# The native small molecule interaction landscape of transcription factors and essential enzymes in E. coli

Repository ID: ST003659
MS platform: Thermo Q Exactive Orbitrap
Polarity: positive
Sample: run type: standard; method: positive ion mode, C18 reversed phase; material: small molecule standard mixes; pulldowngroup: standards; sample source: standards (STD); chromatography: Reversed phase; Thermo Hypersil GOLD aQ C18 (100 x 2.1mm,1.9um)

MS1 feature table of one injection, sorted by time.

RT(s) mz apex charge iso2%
249 397.131 9.2e5 1 -
249 237.112 7.7e5 1 -
249 293.175 6.4e5 1 -
249 339.178 3.7e5 1 -
249 411.110 3.6e5 - -
250 273.031 2.0e6 - -
250 275.028 5.9e5 - -
251 288.159 1.2e6 - -
251 241.204 1.1e6 2 -
251 277.180 8.3e5 - -
251 381.136 6.9e5 1 -
251 203.107 5.2e5 - -
251 161.096 4.3e5 - -
251 227.201 4.2e5 1 -
251 165.055 3.9e5 - -
252 342.264 5.8e5 1 -
254 286.143 4.1e8 1 2
254 201.054 1.5e7 1 -
254 308.125 8.5e6 1 2
254 593.262 7.0e6 1 7
254 386.068 4.5e6 1 3
254 571.280 3.8e6 1 8
254 196.830 1.9e6 - -
254 171.044 1.1e6 1 -
254 661.175 8.6e5 1 41
254 671.204 8.5e5 1 -
254 577.288 7.6e5 1 -
254 173.060 5.9e5 1 -
254 285.136 4.3e5 - -
254 388.106 3.8e5 - -
254 195.128 3.5e5 - -
254 170.096 1.7e6 1 -
254 317.105 6.1e5 - -
254 295.190 4.6e5 1 -
254 259.190 4.4e5 - -
255 265.179 4.9e5 1 -
258 415.212 1.3e6 1 -
260 195.102 4.2e5 1 -
261 293.175 6.5e5 1 -
262 375.199 1.5e6 1 5
